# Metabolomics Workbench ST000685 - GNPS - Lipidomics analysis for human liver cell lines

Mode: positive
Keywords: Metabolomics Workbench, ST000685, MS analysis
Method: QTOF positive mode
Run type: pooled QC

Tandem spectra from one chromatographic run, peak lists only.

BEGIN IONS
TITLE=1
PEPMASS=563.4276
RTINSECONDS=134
162.955 5
163.949 1
283.186 9
301.142 1
301.210 1
339.249 7
342.309 3
343.226 1
503.254 3
503.354 1
504.258 28
545.367 2
545.423 1
561.529 3
563.430 100
END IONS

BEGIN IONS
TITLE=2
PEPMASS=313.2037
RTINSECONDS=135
57.071 2
81.071 1
91.054 66
121.028 4
149.023 100
205.086 22
207.210 1
217.194 1
229.147 2
239.070 3
245.222 1
249.187 3
253.181 2
253.217 5
263.239 3
271.231 6
278.220 4
281.254 3
295.196 71
295.229 3
299.256 1
313.206 47
END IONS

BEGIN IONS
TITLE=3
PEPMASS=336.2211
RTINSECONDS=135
254.239 1
295.194 100
313.206 42
331.217 6
336.222 6
END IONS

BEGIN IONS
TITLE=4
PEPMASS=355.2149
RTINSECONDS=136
98.975 2
121.098 1
245.226 4
263.238 5
294.249 2
295.195 100
313.206 40
331.218 4
337.274 4
337.312 2
355.219 10
END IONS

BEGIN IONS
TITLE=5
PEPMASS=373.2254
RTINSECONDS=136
67.060 5
110.104 2
121.099 2
149.132 2
161.134 6
175.147 6
180.184 8
246.230 20
263.237 12
264.240 36
271.048 10
271.937 7
283.266 6
284.268 100
295.191 34
302.297 8
306.251 3
313.215 16
331.219 8
338.278 28
338.299 5
355.225 3
356.289 18
356.297 14
356.327 4
357.082 8
373.225 7
END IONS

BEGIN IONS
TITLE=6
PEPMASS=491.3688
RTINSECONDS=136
133.103 2
149.093 1
161.134 1
211.131 4
239.161 11
247.166 1
267.045 4
267.191 6
275.197 5
303.229 4
323.107 3
379.168 7
431.281 1
431.356 11
435.230 8
455.385 3
456.345 2
491.372 100
END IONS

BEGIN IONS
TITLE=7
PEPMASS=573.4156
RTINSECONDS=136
261.046 2
279.222 2
312.292 1
312.302 1
331.294 1
341.311 1
387.326 1
401.344 1
426.332 1
439.363 2
453.185 14
471.197 6
501.392 1
513.240 1
513.261 1
513.311 1
513.328 4
514.298 1
519.439 1
537.432 4
555.442 11
573.417 100
END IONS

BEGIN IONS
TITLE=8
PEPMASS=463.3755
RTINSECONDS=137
88.118 1
123.118 2
131.087 1
235.178 1
301.212 1
329.291 1
362.226 1
380.243 1
383.310 1
385.348 2
399.367 1
403.281 3
403.358 6
409.347 2
417.369 4
427.327 2
427.359 9
430.089 4
445.205 1
445.367 7
445.388 5
446.109 2
446.133 2
463.378 100
END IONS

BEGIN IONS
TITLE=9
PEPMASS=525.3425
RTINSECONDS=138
86.097 2
104.107 4
105.110 1
124.999 4
184.073 100
185.076 29
342.309 1
507.365 13
523.694 2
END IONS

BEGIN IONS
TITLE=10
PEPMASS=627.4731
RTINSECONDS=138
104.106 11
184.073 1
439.317 1
507.275 1
627.471 100
END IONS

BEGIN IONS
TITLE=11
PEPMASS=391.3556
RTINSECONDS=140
57.072 2
59.062 1
67.055 2
71.088 3
81.071 1
95.084 2
109.101 2
113.134 3
121.026 1
121.104 1
131.086 2
135.116 1
137.131 2
149.022 86
167.034 11
179.183 1
195.121 1
249.258 3
251.196 1
261.151 2
265.215 2
279.159 7
279.234 2
307.265 1
321.278 2
373.309 1
373.344 1
391.357 100
END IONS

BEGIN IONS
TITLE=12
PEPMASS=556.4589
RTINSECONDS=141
86.097 1
95.089 1
104.108 3
105.110 1
184.070 1
199.132 1
201.112 9
283.263 3
311.296 20
373.320 1
497.302 35
520.357 1
521.420 1
524.375 1
539.351 1
539.370 1
539.440 2
554.652 1
556.458 100
END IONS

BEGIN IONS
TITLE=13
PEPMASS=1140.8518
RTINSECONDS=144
487.280 5
506.360 1
524.373 10
546.354 100
547.357 3
548.354 1
1047.739 8
1140.844 86
END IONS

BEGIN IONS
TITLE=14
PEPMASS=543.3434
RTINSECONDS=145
86.097 1
104.107 11
162.946 2
184.072 1
240.099 2
286.940 1
316.951 1
323.225 1
341.305 3
342.307 1
343.656 1
373.197 1
447.218 2
447.290 1
459.219 3
477.227 1
484.271 1
503.245 3
504.802 1
506.291 4
506.361 13
507.298 1
507.365 2
513.808 6
514.310 2
525.469 1
541.605 1
543.346 100
END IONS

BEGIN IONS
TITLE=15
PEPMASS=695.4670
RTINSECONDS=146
104.107 14
203.006 3
262.082 9
341.305 1
412.195 2
487.275 5
502.785 4
503.240 4
506.288 3
507.298 1
524.800 3
546.353 5
554.336 100
554.837 36
562.311 6
562.330 3
580.535 6
605.190 10
606.184 3
635.204 5
635.449 6
661.225 8
664.255 2
664.274 4
665.272 1
679.217 1
695.464 21
END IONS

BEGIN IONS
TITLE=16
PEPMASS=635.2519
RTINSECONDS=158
184.072 15
185.078 11
337.202 10
355.216 100
373.227 30
525.179 48
579.225 84
581.246 35
583.243 19
617.472 33
618.421 7
END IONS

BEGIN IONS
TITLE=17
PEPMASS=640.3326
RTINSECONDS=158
337.024 2
338.027 3
339.028 5
340.030 2
393.085 1
394.087 3
395.091 6
396.094 3
470.120 2
471.124 3
472.126 3
526.184 3
527.185 15
528.188 25
582.247 3
583.249 31
584.252 100
END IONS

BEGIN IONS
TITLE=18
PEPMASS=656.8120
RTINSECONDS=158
337.023 3
338.028 2
339.031 2
393.086 4
394.087 1
395.090 1
469.118 2
525.181 11
526.185 4
527.186 6
528.189 6
581.242 43
582.247 10
583.249 25
584.252 30
637.306 100
638.310 21
639.312 47
640.315 100
648.298 3
648.804 2
654.335 12
656.812 22
END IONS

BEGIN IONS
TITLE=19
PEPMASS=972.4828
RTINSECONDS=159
525.180 2
581.243 17
582.246 2
637.305 100
638.310 23
654.332 30
655.335 6
972.482 18
END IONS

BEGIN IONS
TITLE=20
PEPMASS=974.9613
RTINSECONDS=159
525.178 2
581.243 14
582.246 2
637.306 100
638.309 18
639.309 3
640.313 2
654.331 15
655.335 3
659.288 72
660.291 11
966.448 3
966.946 2
974.959 58
END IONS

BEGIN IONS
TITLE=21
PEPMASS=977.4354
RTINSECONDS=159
659.287 100
659.787 3
660.292 21
977.439 81
END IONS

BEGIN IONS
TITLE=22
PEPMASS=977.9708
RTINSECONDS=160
659.287 100
659.788 9
660.291 63
661.294 7
974.785 2
END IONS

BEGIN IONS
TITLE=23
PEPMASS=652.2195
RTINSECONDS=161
125.005 8
184.072 100
186.081 15
581.246 45
635.288 4
637.292 21
637.313 16
643.312 57
644.316 31
644.330 9
645.315 40
END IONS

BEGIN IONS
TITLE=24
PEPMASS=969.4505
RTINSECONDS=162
393.087 1
469.116 1
525.184 2
581.245 4
637.307 1
642.312 1
643.313 14
644.314 2
650.797 1
651.300 13
651.801 4
659.288 48
660.292 9
661.325 8
662.331 1
677.301 1
966.329 1
969.451 100
END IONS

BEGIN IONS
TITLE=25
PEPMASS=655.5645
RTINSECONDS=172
59.062 2
337.023 2
393.085 1
394.091 1
525.180 3
526.183 7
581.243 5
582.245 38
638.309 100
655.562 16
END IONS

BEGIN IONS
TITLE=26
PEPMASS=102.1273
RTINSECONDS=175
53.005 1
57.072 1
58.066 6
59.897 2
60.046 58
60.083 32
61.068 2
61.079 1
74.099 3
102.129 100
END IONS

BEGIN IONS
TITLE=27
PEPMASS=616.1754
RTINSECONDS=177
199.019 2
213.115 1
263.237 1
265.243 2
281.248 1
282.251 1
283.249 2
299.251 1
301.264 1
319.273 1
335.215 1
441.327 1
498.156 1
557.162 9
563.490 1
581.399 1
614.177 2
614.212 2
616.175 100
END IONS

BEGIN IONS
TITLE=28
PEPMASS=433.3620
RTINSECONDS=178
85.109 1
133.102 1
139.072 1
143.082 1
147.116 3
149.016 1
151.111 3
167.069 7
167.078 1
171.120 2
173.134 3
197.082 2
246.973 1
261.222 2
271.211 2
279.112 6
283.262 4
312.296 2
335.176 3
373.239 6
373.810 1
387.361 4
392.106 5
397.345 6
415.313 2
415.357 32
433.366 100
END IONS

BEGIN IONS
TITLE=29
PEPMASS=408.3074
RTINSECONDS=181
81.019 13
94.026 4
122.056 3
133.083 1
136.074 4
150.087 7
151.095 2
164.106 6
165.112 1
178.119 9
179.126 2
192.134 7
195.122 5
206.115 1
206.150 9
220.169 7
221.175 67
222.181 5
236.162 4
248.163 6
249.169 5
250.177 100
266.172 37
278.210 3
362.303 31
391.342 3
406.293 22
408.310 71
END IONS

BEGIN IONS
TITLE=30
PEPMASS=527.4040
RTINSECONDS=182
59.061 1
175.016 3
275.069 1
331.130 23
337.199 1
387.197 18
509.324 1
509.406 2
527.406 100
END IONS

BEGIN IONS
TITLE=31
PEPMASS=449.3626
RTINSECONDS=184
57.070 1
59.063 7
89.062 1
121.102 1
294.140 1
307.261 1
391.384 2
403.360 5
414.306 6
431.308 5
431.389 13
449.358 100
END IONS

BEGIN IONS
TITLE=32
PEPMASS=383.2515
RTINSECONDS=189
149.134 1
301.139 6
323.225 100
341.235 41
359.247 3
383.252 39
END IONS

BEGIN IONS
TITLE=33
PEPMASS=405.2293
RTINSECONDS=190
81.071 2
95.085 3
109.101 1
121.100 2
123.117 2
133.087 1
135.080 1
149.133 2
151.146 2
173.130 2
205.154 1
223.168 2
263.271 3
279.232 3
293.243 2
307.263 4
321.280 3
323.225 100
327.295 2
335.296 5
341.236 45
345.216 12
359.246 5
364.254 8
369.347 2
387.354 3
388.208 2
405.228 78
END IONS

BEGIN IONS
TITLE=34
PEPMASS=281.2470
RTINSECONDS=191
57.071 2
69.070 4
81.070 4
83.087 3
95.080 2
97.101 3
121.029 5
121.102 4
122.032 4
123.036 3
123.117 3
133.099 2
135.116 3
139.109 3
147.116 2
149.023 50
149.130 4
150.026 83
151.027 100
151.107 2
183.138 3
189.162 3
205.085 7
206.087 7
207.092 10
245.228 13
263.238 13
281.248 20
END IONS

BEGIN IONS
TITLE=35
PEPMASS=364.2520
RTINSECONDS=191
57.072 2
58.075 2
71.086 2
72.089 2
81.072 2
83.084 1
95.085 1
109.101 1
149.020 2
237.250 2
253.253 4
254.255 8
255.257 16
272.262 2
273.267 4
323.225 100
324.006 2
327.289 9
328.291 6
329.294 87
341.235 37
346.304 5
347.306 49
359.251 3
364.255 5
END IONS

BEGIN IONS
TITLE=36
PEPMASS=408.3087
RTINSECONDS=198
81.019 15
94.026 6
108.042 2
122.057 2
136.073 4
149.022 2
150.088 6
151.096 1
164.103 7
178.119 9
192.135 7
195.121 3
206.151 10
220.166 10
221.174 83
222.182 4
236.161 6
248.162 6
249.168 4
249.205 1
250.177 100
266.172 28
278.209 2
294.167 5
334.307 2
362.303 34
391.340 3
408.309 51
END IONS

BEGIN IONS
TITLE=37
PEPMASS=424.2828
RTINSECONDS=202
96.994 4
184.072 4
195.123 2
222.125 5
223.132 2
237.148 60
239.150 4
252.136 3
265.142 4
266.151 13
269.143 2
282.147 5
310.143 1
323.226 85
341.237 36
359.245 4
364.215 2
364.243 4
364.261 2
378.276 13
383.249 6
383.279 5
392.365 2
406.379 5
407.331 5
407.352 2
407.373 4
424.282 100
END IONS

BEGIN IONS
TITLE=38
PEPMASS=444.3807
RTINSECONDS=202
59.062 76
88.110 1
156.097 2
185.115 3
199.168 5
279.236 2
309.205 4
310.214 5
311.294 6
323.226 5
324.227 11
325.232 1
325.307 4
342.242 3
342.266 1
363.291 6
363.363 3
381.369 2
381.376 2
384.251 3
384.271 2
395.318 3
403.024 1
403.238 2
409.339 2
409.358 2
426.378 3
444.378 100
END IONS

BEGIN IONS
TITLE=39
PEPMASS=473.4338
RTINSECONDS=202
59.062 5
88.113 100
126.101 3
184.069 2
189.070 1
193.085 1
387.193 4
413.259 19
414.260 4
415.271 7
420.389 7
441.329 6
455.336 4
455.348 18
455.390 11
473.436 46
END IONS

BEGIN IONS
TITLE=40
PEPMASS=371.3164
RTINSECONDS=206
57.075 13
59.066 10
71.087 7
101.058 15
101.066 6
111.042 34
129.055 81
147.063 26
147.076 5
241.182 5
259.187 10
259.209 3
268.263 10
279.142 7
330.246 11
355.215 12
371.320 100
END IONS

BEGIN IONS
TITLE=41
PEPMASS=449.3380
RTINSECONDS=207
59.062 84
367.282 2
431.379 5
431.388 12
449.333 100
END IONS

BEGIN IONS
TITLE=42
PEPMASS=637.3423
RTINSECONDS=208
165.030 2
241.060 1
297.123 2
337.025 1
353.188 8
393.084 3
469.118 1
525.179 5
525.214 3
581.242 16
581.282 10
635.275 1
637.342 100
END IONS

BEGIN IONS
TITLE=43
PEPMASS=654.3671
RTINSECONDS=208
165.032 2
241.061 1
297.127 3
353.188 6
393.081 1
393.097 1
525.183 5
525.226 2
581.247 14
581.281 12
637.310 100
637.342 71
654.372 10
END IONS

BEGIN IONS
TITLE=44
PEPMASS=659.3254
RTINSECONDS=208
265.173 1
615.134 1
657.134 1
657.215 1
659.324 100
END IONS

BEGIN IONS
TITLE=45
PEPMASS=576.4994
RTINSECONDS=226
81.071 2
95.085 2
123.116 2
137.131 2
151.146 2
195.138 1
209.154 2
243.210 2
261.221 1
277.213 1
279.231 44
305.246 4
319.262 2
375.324 2
411.325 1
417.373 2
425.343 1
447.347 2
449.369 2
456.942 2
461.363 2
462.365 2
517.307 2
520.205 1
523.451 7
541.460 14
558.460 4
559.472 100
END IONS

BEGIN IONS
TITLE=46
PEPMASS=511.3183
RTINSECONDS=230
57.071 1
59.064 1
81.070 1
83.052 5
97.101 1
121.027 1
129.071 2
149.023 9
175.013 6
209.037 1
227.046 9
231.076 2
257.057 1
273.051 2
283.110 13
313.121 7
313.141 1
315.137 8
369.183 1
371.197 2
399.195 6
408.899 2
429.250 3
455.255 72
511.318 100
END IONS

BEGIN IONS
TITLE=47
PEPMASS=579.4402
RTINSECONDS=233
59.063 1
67.054 1
71.087 1
123.116 1
171.101 1
253.253 1
279.230 1
281.230 1
289.214 1
300.207 1
301.140 20
403.356 1
421.371 1
431.390 1
433.295 2
515.497 1
519.400 2
525.464 1
543.470 3
544.475 1
561.488 14
562.484 2
579.438 100
END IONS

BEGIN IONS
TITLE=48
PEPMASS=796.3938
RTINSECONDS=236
184.072 6
406.373 1
637.477 1
734.202 1
736.341 1
737.454 1
737.466 1
737.493 2
740.367 1
778.536 12
796.396 100
END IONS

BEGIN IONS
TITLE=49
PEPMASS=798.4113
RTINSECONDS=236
149.022 1
167.034 1
184.073 9
279.162 1
391.284 4
739.488 1
742.372 1
780.557 29
781.568 1
798.411 100
END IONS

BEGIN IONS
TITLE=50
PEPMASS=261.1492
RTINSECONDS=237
98.975 100
99.977 49
121.102 4
140.002 18
141.005 30
143.083 14
158.996 12
159.030 44
159.996 29
160.037 29
END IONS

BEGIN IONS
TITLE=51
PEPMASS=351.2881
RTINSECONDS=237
57.074 1
107.046 4
123.078 1
133.103 4
137.132 4
149.131 2
153.165 4
161.127 5
186.994 1
315.303 6
333.313 20
351.286 100
END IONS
